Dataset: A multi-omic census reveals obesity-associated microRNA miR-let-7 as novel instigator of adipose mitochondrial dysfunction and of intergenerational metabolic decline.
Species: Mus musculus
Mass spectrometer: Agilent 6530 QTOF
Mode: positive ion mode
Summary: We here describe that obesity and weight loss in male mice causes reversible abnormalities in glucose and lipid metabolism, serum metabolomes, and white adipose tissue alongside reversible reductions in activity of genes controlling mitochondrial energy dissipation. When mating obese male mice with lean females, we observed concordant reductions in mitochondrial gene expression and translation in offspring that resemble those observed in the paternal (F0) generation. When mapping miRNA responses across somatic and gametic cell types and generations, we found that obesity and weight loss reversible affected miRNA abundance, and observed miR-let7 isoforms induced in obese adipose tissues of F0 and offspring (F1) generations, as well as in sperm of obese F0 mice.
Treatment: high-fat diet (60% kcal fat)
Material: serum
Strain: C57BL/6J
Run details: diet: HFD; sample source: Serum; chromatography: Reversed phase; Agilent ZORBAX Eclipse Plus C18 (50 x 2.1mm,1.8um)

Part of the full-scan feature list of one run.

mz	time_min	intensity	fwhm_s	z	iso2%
230.160	2.33	9.2e2	3	-	-
178.122	2.34	1.2e3	16	-	-
330.166	2.34	7.0e2	2	-	-
221.092	2.35	1.5e3	4	-	-
184.060	2.35	1.3e3	4	-	-
151.035	2.35	1.3e3	7	-	-
174.954	2.35	8.9e2	9	-	-
257.970	2.35	7.4e2	7	-	-
144.100	2.35	2.0e3	2	-	-
223.992	2.35	9.9e2	3	-	-
139.966	2.36	1.0e3	9	-	-
146.077	2.36	9.0e2	3	-	-
142.962	2.37	1.1e3	18	-	-
274.126	2.37	2.4e3	4	-	-
105.045	2.37	8.0e2	4	-	-
203.054	2.38	2.6e3	11	-	-
113.964	2.38	1.0e3	9	-	-
158.080	2.38	8.0e2	2	-	-
137.047	2.38	7.1e2	5	-	-
188.050	2.38	1.4e3	4	-	-
90.507	2.39	1.0e3	3	-	-
109.076	2.39	9.9e2	16	-	-
219.028	2.39	8.5e2	6	-	-
149.019	2.39	1.7e3	4	-	-
154.968	2.39	1.2e3	9	-	-
124.087	2.39	1.1e3	18	-	-
224.998	2.39	8.8e2	1	-	-
441.292	2.39	7.2e2	10	-	-
266.028	2.39	7.2e2	3	-	-
216.045	2.40	1.3e3	4	-	-
224.131	2.40	9.6e2	2	-	-
185.040	2.40	7.4e2	6	-	-
136.049	2.40	3.1e3	15	-	-
110.011	2.40	1.1e3	4	-	-
144.061	2.40	9.2e2	6	-	-
65.019	2.40	8.3e2	9	-	-
262.165	2.40	7.5e2	3	-	-
204.120	2.40	7.0e2	4	-	-
212.053	2.41	7.1e2	4	-	-
349.110	2.42	1.2e3	3	-	-
